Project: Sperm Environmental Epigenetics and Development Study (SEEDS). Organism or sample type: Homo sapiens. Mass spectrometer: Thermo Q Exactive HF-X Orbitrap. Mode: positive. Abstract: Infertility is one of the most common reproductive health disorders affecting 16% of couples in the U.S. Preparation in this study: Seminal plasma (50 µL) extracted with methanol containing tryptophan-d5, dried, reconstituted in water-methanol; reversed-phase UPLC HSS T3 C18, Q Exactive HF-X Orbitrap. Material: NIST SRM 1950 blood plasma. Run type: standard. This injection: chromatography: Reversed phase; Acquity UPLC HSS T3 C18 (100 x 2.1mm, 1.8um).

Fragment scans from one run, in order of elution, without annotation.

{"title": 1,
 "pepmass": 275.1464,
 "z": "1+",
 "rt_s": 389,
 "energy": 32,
 "peaks": {"84.9598": 54, "190.9002": 33, "204.9099": 39, "224.9215": 31, "242.9324": 52, "258.1177": 54, "260.9024": 110, "275.1473": 1000}}

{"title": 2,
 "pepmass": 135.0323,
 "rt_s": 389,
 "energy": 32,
 "peaks": {"58.9429": 51, "84.9598": 1000, "87.0998": 97, "88.9531": 37, "91.9401": 62, "102.9705": 46, "104.9484": 109, "106.9634": 58, "107.0491": 39, "107.0849": 34}}

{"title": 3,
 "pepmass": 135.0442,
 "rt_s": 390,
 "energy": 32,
 "peaks": {"58.9428": 46, "84.9598": 1000, "87.1003": 99, "88.9528": 33, "91.9402": 62, "102.9698": 41, "104.9485": 119, "106.9637": 59, "107.0491": 34, "107.0848": 31, "135.0438": 270}}

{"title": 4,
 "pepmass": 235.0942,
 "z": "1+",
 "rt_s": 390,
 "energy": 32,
 "peaks": {"84.9599": 281, "91.9232": 94, "95.9742": 80, "98.9756": 109, "189.0462": 143, "190.9726": 138, "202.8948": 118, "202.9771": 107, "207.0563": 191, "220.9072": 103, "220.9885": 274, "235.0934": 1000}}

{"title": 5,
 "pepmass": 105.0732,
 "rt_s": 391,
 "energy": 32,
 "peaks": {"55.9348": 47, "56.9423": 119, "61.0844": 41, "72.9372": 1000, "73.0469": 269, "74.9532": 31, "86.9530": 96, "88.9322": 36, "90.9478": 397, "91.0575": 226, "102.9477": 92, "105.0702": 187}}

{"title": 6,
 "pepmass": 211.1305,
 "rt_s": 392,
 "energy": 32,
 "peaks": {"70.0652": 11, "84.9593": 15, "123.0414": 26, "132.9794": 18, "134.9951": 10, "145.9668": 8, "163.0013": 9, "178.9859": 10, "193.0824": 9, "196.9183": 35, "211.1311": 1000}}

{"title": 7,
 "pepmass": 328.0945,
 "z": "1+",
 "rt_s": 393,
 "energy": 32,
 "peaks": {"111.9277": 49, "206.0587": 65, "270.0642": 54, "300.7867": 58, "301.8478": 71, "328.0927": 1000}}

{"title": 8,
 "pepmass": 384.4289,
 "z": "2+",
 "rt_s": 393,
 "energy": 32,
 "peaks": {"66.0432": 364, "75.1474": 291, "78.0743": 303, "117.0844": 348, "155.0827": 1000, "202.8660": 442, "208.8824": 447, "254.1491": 713, "304.9377": 342, "317.8591": 354, "368.4181": 837, "368.9174": 760}}

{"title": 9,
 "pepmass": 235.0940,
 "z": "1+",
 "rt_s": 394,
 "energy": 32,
 "peaks": {"84.9600": 805, "98.9752": 145, "174.9951": 127, "188.9698": 142, "189.0450": 187, "190.9759": 111, "207.0161": 138, "207.0567": 215, "217.0398": 258, "220.9869": 310, "235.0928": 1000}}

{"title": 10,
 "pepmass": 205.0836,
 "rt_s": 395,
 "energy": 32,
 "peaks": {"83.9302": 45, "84.9594": 79, "102.9477": 34, "127.9553": 101, "128.9996": 46, "144.9580": 31, "144.9941": 42, "145.9667": 218, "149.0230": 83, "156.9897": 38, "158.9694": 44, "159.9455": 83, "162.9061": 35, "163.0013": 40, "163.9766": 70, "172.9862": 256, "174.9998": 59, "176.9796": 56, "177.0406": 39, "177.9568": 214, "187.0005": 120, "190.9965": 1000, "191.0355": 48, "191.9715": 228, "205.0834": 766}}

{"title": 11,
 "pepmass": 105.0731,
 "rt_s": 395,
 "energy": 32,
 "peaks": {"53.0391": 35, "55.9347": 35, "56.9424": 123, "72.9372": 1000, "73.0468": 255, "86.9529": 80, "90.9478": 368, "91.0574": 253, "102.9476": 95, "103.0540": 31, "105.0701": 160}}

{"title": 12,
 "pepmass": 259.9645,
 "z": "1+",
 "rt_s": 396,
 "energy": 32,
 "peaks": {"70.0465": 96, "113.0564": 100, "122.0226": 97, "167.9177": 185, "168.9248": 708, "183.9132": 1000, "185.9287": 647, "186.9360": 284, "201.9230": 244, "203.9400": 781, "213.9157": 514, "213.9629": 669, "214.9379": 121, "219.8705": 153, "227.9344": 618, "231.9708": 557, "254.0954": 113}}

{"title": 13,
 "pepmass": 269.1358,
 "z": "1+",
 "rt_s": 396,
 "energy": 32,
 "peaks": {"53.0757": 121, "84.9594": 255, "113.1375": 120, "123.0417": 765, "181.0832": 1000, "198.0918": 134, "211.0955": 178}}

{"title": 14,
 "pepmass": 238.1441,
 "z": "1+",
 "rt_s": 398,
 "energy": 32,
 "peaks": {"73.0465": 68, "84.9595": 34, "100.0763": 34, "105.0333": 60, "107.0515": 31, "149.0599": 1000, "179.9172": 31, "193.9629": 36, "205.9655": 33, "208.0695": 68, "223.9793": 58, "224.0643": 418, "225.0412": 53, "238.1410": 236}}

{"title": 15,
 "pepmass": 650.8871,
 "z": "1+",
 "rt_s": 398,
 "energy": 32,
 "peaks": {"138.2646": 340, "368.7177": 725, "566.8324": 856, "606.8276": 1000}}

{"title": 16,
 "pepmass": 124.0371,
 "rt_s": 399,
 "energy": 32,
 "peaks": {"59.9304": 78, "78.9967": 52, "82.0729": 58, "91.9035": 46, "92.9009": 152, "92.9488": 51, "93.0124": 134, "96.0428": 161, "97.0067": 104, "97.0388": 34, "106.0271": 36, "107.9432": 31, "108.9409": 43, "109.9661": 102, "111.0235": 669, "112.0388": 107, "124.0388": 1000}}

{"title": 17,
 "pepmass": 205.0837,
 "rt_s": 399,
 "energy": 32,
 "peaks": {"72.9374": 31, "83.9294": 34, "84.9595": 72, "102.9479": 39, "127.9560": 125, "129.0009": 39, "132.9582": 33, "144.9598": 51, "144.9923": 48, "145.9671": 178, "149.0239": 80, "154.9761": 36, "156.9907": 39, "158.9702": 58, "159.9468": 62, "163.0024": 33, "163.9764": 67, "172.9860": 257, "175.0019": 44, "176.9808": 81, "177.0428": 44, "177.9568": 243, "187.0022": 114, "190.9964": 1000, "191.0356": 49, "191.9714": 260, "205.0841": 687}}

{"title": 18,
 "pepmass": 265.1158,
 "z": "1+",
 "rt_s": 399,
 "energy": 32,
 "peaks": {"66.8998": 189, "84.9595": 475, "98.9761": 300, "144.9811": 264, "158.9952": 358, "190.9892": 267, "202.9860": 671, "220.9986": 1000, "233.0005": 563, "251.0059": 478}}

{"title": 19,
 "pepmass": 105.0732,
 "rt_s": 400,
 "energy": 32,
 "peaks": {"55.9351": 42, "56.9425": 123, "60.0815": 37, "72.9373": 1000, "73.0470": 272, "74.9530": 41, "86.9536": 87, "88.9318": 39, "90.9479": 388, "91.0574": 248, "102.9478": 89, "105.0701": 155}}

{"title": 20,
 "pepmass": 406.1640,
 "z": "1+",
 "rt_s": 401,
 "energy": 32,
 "peaks": {"121.5461": 696, "159.0882": 686, "192.9094": 811, "406.1679": 1000}}

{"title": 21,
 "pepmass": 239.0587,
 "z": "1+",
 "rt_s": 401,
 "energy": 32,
 "peaks": {"68.9177": 40, "84.9599": 124, "123.0421": 62, "176.9486": 51, "180.0199": 123, "181.0831": 76, "181.9171": 60, "189.2313": 45, "194.9589": 81, "206.9588": 89, "207.0315": 95, "209.0675": 98, "211.0263": 99, "221.1158": 86, "222.0326": 145, "224.9258": 99, "224.9668": 168, "225.0434": 1000, "227.0220": 246, "227.0675": 52}}

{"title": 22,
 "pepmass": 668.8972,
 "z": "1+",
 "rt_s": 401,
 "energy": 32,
 "peaks": {"70.9981": 833, "136.9373": 744, "265.6104": 750, "566.8312": 1000}}

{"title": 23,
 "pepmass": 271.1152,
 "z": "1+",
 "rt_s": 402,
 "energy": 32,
 "peaks": {"84.9597": 504, "162.8993": 211, "197.0790": 385, "200.9166": 699, "228.9142": 367, "238.8784": 169, "256.9089": 1000, "256.9617": 194, "257.0331": 182, "257.9057": 442, "271.1140": 879}}

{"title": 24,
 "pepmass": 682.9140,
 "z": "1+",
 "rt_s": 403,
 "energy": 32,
 "peaks": {"51.9193": 731, "59.0854": 517, "62.9389": 581, "66.9400": 599, "73.9205": 573, "90.9940": 617, "93.9737": 644, "100.9471": 698, "106.9027": 638, "110.8593": 579, "121.0835": 532, "126.0107": 536, "127.1409": 637, "148.0000": 659, "149.1323": 705, "150.8382": 677, "174.0144": 571, "178.1730": 566, "296.2231": 636, "297.0648": 625, "336.1282": 619, "365.8026": 626, "390.2277": 643, "464.2991": 687, "467.4244": 717, "481.8569": 618, "489.8047": 852, "510.3904": 629, "540.9980": 674, "566.8284": 738, "606.8107": 1000, "654.9067": 760}}

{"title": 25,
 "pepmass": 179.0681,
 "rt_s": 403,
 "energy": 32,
 "peaks": {"56.9427": 74, "56.9652": 102, "72.9374": 241, "74.9531": 101, "84.9597": 1000, "86.9534": 60, "88.9319": 40, "88.9686": 62, "89.9400": 53, "90.9473": 260, "102.9467": 69, "102.9699": 198, "104.9638": 227, "104.9840": 168, "115.0064": 91, "116.9626": 168, "118.9436": 233, "122.9733": 46, "132.9586": 425, "132.9798": 312, "133.0167": 304, "134.9955": 78, "136.9536": 77, "137.0969": 51, "146.9723": 115, "147.9670": 42, "150.9691": 141, "151.0292": 73, "159.0135": 82, "160.9519": 48, "161.0122": 690, "161.0609": 40, "163.0027": 64, "164.9508": 43, "164.9844": 90, "179.0661": 442}}

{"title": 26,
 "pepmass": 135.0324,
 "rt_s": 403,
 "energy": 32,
 "peaks": {"58.9429": 51, "84.9598": 1000, "87.1001": 101, "91.9403": 55, "102.9703": 44, "104.9486": 115, "106.9641": 73}}

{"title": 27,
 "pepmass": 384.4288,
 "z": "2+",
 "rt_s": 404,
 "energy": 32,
 "peaks": {"119.6967": 97, "190.8737": 151, "202.8732": 216, "203.8788": 221, "208.8831": 218, "218.8680": 309, "220.8820": 228, "276.9489": 142, "294.9576": 284, "302.7957": 138, "303.8065": 108, "308.9352": 178, "322.9502": 166, "337.3974": 112, "367.9218": 123, "368.4170": 1000, "368.9168": 422, "418.8573": 111}}

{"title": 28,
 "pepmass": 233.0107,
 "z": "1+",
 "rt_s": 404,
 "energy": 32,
 "peaks": {"55.0014": 54, "56.9653": 64, "69.0702": 99, "84.9598": 240, "99.0796": 121, "100.9914": 82, "118.9429": 133, "136.9521": 118, "155.0386": 242, "156.0158": 60, "156.9942": 132, "171.0082": 84, "173.0485": 815, "175.0031": 156, "182.0395": 61, "183.0328": 85, "184.9122": 100, "187.0028": 359, "189.0186": 158, "190.9917": 93, "191.0618": 107, "201.0076": 104, "201.0468": 1000, "202.9850": 167, "204.9335": 81, "205.0144": 561, "205.0737": 82, "218.9485": 155, "219.0239": 598, "220.9946": 205, "222.8402": 67}}

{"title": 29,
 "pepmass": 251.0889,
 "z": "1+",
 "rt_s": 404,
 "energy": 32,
 "peaks": {"84.9604": 93, "98.9839": 95, "170.9628": 53, "174.9528": 122, "188.9696": 566, "192.9641": 115, "202.9838": 66, "204.9642": 120, "206.9799": 1000, "218.9805": 571, "220.9959": 121, "222.9739": 73, "232.9987": 67, "236.9918": 703, "251.0854": 224}}

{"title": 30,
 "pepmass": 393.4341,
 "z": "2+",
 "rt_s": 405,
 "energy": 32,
 "peaks": {"56.5350": 755, "67.3274": 747, "91.4998": 805, "162.9572": 674, "203.8817": 796, "220.8847": 919, "225.8990": 895, "295.9149": 743, "360.3695": 1000}}

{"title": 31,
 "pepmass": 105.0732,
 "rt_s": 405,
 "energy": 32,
 "peaks": {"55.9349": 56, "56.9426": 105, "60.0814": 30, "61.0845": 36, "72.9372": 1000, "73.0471": 302, "79.0546": 31, "86.9536": 106, "88.9313": 35, "90.9478": 406, "91.0576": 261, "102.9476": 95, "105.0699": 166}}

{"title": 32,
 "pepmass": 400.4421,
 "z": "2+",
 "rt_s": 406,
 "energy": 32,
 "peaks": {"82.7304": 709, "113.9605": 687, "156.1977": 709, "198.5121": 775, "218.8771": 788, "220.8839": 930, "304.9453": 1000, "535.3597": 726, "737.1932": 767}}

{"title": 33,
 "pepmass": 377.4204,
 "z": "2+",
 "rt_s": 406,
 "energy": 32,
 "peaks": {"104.7953": 734, "218.8697": 1000, "555.3461": 824}}

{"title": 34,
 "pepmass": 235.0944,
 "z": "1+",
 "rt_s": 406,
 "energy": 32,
 "peaks": {"56.9661": 261, "57.0709": 319, "84.9604": 1000, "102.0540": 328, "134.0273": 317, "189.0462": 659, "204.9865": 268, "207.0537": 828, "220.9801": 575}}

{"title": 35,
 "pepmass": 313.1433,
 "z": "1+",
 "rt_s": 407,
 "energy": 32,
 "peaks": {"91.0543": 204, "149.0234": 91, "265.0184": 35, "267.0004": 41, "281.0509": 213, "283.0312": 148, "297.0498": 53, "299.0616": 1000}}

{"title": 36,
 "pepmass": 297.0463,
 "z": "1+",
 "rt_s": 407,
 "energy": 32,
 "peaks": {"73.0469": 201, "84.9592": 37, "91.0573": 67, "208.8833": 57, "218.8685": 44, "225.0429": 117, "236.8784": 41, "248.9876": 36, "265.0203": 360, "266.9921": 317, "281.0505": 823, "283.0304": 1000, "285.0460": 102, "297.0458": 942}}

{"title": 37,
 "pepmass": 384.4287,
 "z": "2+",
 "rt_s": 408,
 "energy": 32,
 "peaks": {"89.8578": 211, "135.2119": 220, "149.9625": 247, "202.8745": 337, "208.8843": 258, "218.8682": 444, "220.8805": 282, "272.6070": 207, "368.4182": 1000, "368.9179": 429}}

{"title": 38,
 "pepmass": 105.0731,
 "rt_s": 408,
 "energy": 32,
 "peaks": {"56.9423": 116, "61.0844": 33, "72.9372": 1000, "73.0469": 283, "86.9533": 98, "88.9322": 36, "90.9477": 366, "91.0575": 283, "102.9479": 108, "105.0699": 160}}

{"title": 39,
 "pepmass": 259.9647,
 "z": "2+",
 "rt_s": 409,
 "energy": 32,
 "peaks": {"167.9176": 224, "168.9256": 485, "183.9128": 795, "185.9283": 697, "186.9385": 157, "196.9188": 174, "201.9233": 177, "203.9394": 736, "213.9213": 412, "213.9597": 1000, "219.8711": 209, "227.9352": 894, "227.9811": 88, "229.9150": 108, "231.9719": 511, "391.2837": 99, "402.2248": 110}}

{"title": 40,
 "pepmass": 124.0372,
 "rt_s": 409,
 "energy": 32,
 "peaks": {"59.9304": 68, "78.9959": 37, "82.0733": 42, "91.9035": 55, "92.9009": 156, "92.9488": 40, "93.0123": 126, "96.0424": 166, "97.0071": 94, "97.0394": 30, "107.9435": 39, "108.9411": 40, "109.9656": 82, "110.9562": 51, "111.0234": 693, "112.0386": 106, "124.0388": 1000}}
